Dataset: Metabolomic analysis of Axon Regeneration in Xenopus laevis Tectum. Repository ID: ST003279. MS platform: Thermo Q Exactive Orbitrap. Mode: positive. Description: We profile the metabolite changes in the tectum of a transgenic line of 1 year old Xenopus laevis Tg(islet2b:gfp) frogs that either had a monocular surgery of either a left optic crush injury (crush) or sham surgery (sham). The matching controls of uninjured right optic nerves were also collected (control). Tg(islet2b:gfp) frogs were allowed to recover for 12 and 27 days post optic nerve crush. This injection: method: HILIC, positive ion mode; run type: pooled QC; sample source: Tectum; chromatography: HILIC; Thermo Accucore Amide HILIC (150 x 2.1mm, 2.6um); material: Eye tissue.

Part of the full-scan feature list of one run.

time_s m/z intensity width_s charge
239 257.302 1.6e5 10 -
239 305.302 1.6e5 10 -
239 710.446 1.5e5 8 -
239 159.112 1.5e5 25 -
239 316.211 1.4e5 6 -
239 929.573 1.4e5 11 -
239 432.279 1.4e5 11 -
239 576.408 1.2e5 12 -
239 315.263 1.1e5 15 -
239 166.122 1.1e5 12 -
239 317.279 9.7e4 13 -
239 384.177 9.4e4 26 -
239 620.390 9.3e4 7 -
239 694.420 9.3e4 22 -
239 226.128 9.0e4 16 -
239 650.393 9.0e4 37 -
239 708.486 8.9e4 14 -
239 567.694 8.8e4 13 -
239 206.174 8.5e4 10 -
239 436.208 7.8e4 14 -
239 198.112 7.8e4 10 -
239 716.432 7.7e4 23 -
239 270.314 7.6e4 84 -
239 301.328 7.5e4 11 -
239 440.266 7.0e4 39 -
239 309.245 6.9e4 52 -
239 184.144 6.8e4 30 -
239 502.254 6.6e4 20 -
239 152.106 6.6e4 44 -
239 476.239 6.6e4 17 -
239 462.223 6.4e4 15 -
239 672.406 6.0e4 28 -
239 165.138 5.8e4 12 -
239 362.252 5.8e4 11 -
239 116.143 5.6e4 41 -
239 126.110 5.2e4 46 -
239 239.148 5.2e4 48 -
239 396.177 5.2e4 14 -
239 345.310 5.0e4 17 -
239 834.598 4.7e4 8 -
239 117.102 4.6e4 6 -
240 198.097 2.4e5 71 -
240 552.684 1.6e5 23 3
240 596.376 1.5e5 13 3
240 907.560 1.4e5 11 2
240 83.068 1.1e5 16 -
240 611.051 1.0e5 32 -
240 523.668 6.1e4 26 -
240 626.396 5.7e4 5 -
241 974.100 6.6e4 6 -
241 143.081 6.4e4 28 -
242 176.139 9.8e4 5 -
242 951.586 7.9e4 36 2
242 88.095 3.8e4 9 -
244 123.055 8.2e4 81 -
245 195.098 1.2e5 19 -
245 626.061 1.2e5 22 -
245 611.386 1.1e5 30 -
245 580.406 7.1e4 15 -
246 100.076 6.7e4 90 -
247 485.357 2.2e5 5 -
247 427.244 1.5e5 11 -
247 114.091 1.5e5 68 -
248 164.107 4.0e4 14 -
250 98.043 1.5e5 54 -
250 193.143 1.0e5 42 -
250 292.283 5.2e4 44 -
251 206.102 1.4e5 24 -
251 70.066 9.2e4 64 -
251 178.122 8.6e4 59 -
251 136.075 7.7e4 59 -
251 134.073 4.8e4 10 -
251 73.085 4.4e4 14 -
251 110.060 4.4e4 67 -
251 266.195 4.2e4 24 -
252 296.209 3.5e5 13 -
252 625.727 9.7e4 9 -
252 86.060 6.2e4 44 -
252 176.128 5.6e4 36 -
252 546.281 5.5e4 12 -
252 144.101 4.1e4 62 -
253 338.148 2.6e5 17 -
253 85.076 2.2e5 29 -
253 115.086 2.2e5 24 -
253 99.092 1.8e5 33 -
253 322.240 1.5e5 22 -
253 295.128 1.4e5 22 -
253 298.206 1.3e5 14 -
253 212.152 1.2e5 9 -
253 620.434 1.1e5 14 -
253 930.075 1.0e5 7 -
253 118.125 9.8e4 14 -
253 130.097 9.8e4 34 -
253 165.025 9.7e4 8 -
253 640.737 9.6e4 21 -
253 172.169 9.2e4 16 -
253 476.305 8.6e4 15 -
253 200.165 7.7e4 19 -
253 572.297 7.5e4 28 -
253 255.162 7.4e4 17 -
253 119.120 7.0e4 27 -
253 114.104 6.8e4 25 -
253 218.186 6.7e4 21 -
253 611.720 6.7e4 21 -
253 524.296 6.6e4 21 -
253 73.076 6.3e4 15 -
253 135.114 6.3e4 33 -
253 554.391 6.0e4 21 -
253 271.273 5.4e4 14 -
253 272.257 5.2e4 12 -
253 781.554 4.8e4 12 -
253 126.066 4.3e4 12 -
253 655.412 4.2e4 14 -
254 96.056 3.4e5 80 -
254 156.138 2.4e5 79 -
254 420.330 1.2e5 47 -
254 89.098 8.6e4 62 -
254 76.076 7.9e4 71 -
254 128.107 7.1e4 63 -
254 90.055 7.0e4 39 -
254 164.143 6.9e4 62 -
254 126.091 5.2e4 65 -
254 154.122 5.0e4 13 -
254 75.056 3.8e4 10 -
254 188.128 3.6e4 12 -
255 87.056 1.7e5 47 -
255 210.169 1.7e5 97 -
255 210.138 1.3e5 20 -
255 94.053 9.7e4 87 -
255 86.024 8.1e4 80 -
255 170.117 5.6e4 46 -
255 462.348 5.5e4 20 -
255 163.122 4.8e4 14 -
257 232.115 2.4e5 26 -
257 206.102 2.1e5 10 -
257 168.122 1.7e5 75 -
257 104.071 1.6e5 56 -
257 112.076 1.2e5 33 -
257 130.086 9.7e4 68 -
257 146.081 9.5e4 23 -
257 123.068 8.1e4 8 -
257 150.077 6.3e4 15 -
257 350.325 5.6e4 10 -
257 162.076 4.6e4 19 -
258 74.061 2.3e5 34 -
258 79.029 1.4e5 92 -
258 176.091 1.3e5 25 -
258 82.042 8.9e4 83 -
258 179.148 4.8e4 11 -
259 233.174 1.9e5 78 -
259 227.033 7.5e4 33 -
259 80.037 3.8e4 41 -
260 141.102 4.0e5 40 -
260 485.357 3.9e5 9 1
260 243.182 3.9e5 7 2
260 181.028 3.8e5 21 -
260 139.123 3.6e5 8 -
260 278.066 3.5e5 7 2
260 153.102 3.5e5 7 -
260 251.184 3.3e5 83 -
260 157.097 2.8e5 20 -
260 296.242 2.7e5 23 -
260 240.180 2.7e5 37 -
260 352.181 2.7e5 7 -
260 296.209 2.5e5 10 -
260 182.190 2.4e5 24 -
260 236.129 2.3e5 7 -
260 273.166 2.2e5 16 -
260 165.050 2.2e5 17 -
260 300.201 2.1e5 7 -
260 268.211 2.1e5 97 -
260 222.054 2.1e5 26 -
260 160.133 2.1e5 26 -
260 114.128 2.0e5 88 -
260 225.071 2.0e5 12 -
260 221.169 1.9e5 7 -
260 196.205 1.8e5 11 -
260 344.227 1.8e5 7 -
260 170.128 1.7e5 32 -
260 123.091 1.6e5 14 -
260 130.122 1.6e5 30 -
260 127.123 1.6e5 7 -
260 169.133 1.6e5 11 -
260 158.117 1.5e5 32 -
260 286.337 1.5e5 7 -
260 576.408 1.5e5 7 -
260 193.133 1.5e5 23 -
260 441.331 1.5e5 9 -
260 336.273 1.5e5 7 -
260 254.140 1.4e5 8 -
260 171.112 1.4e5 18 -
260 224.175 1.3e5 17 -
260 246.169 1.3e5 7 -
260 109.076 1.3e5 19 -
260 278.232 1.3e5 16 -
260 135.091 1.2e5 14 -
260 358.206 1.1e5 10 -
260 153.138 1.1e5 6 -
260 384.770 1.1e5 8 2
260 532.382 1.1e5 7 -
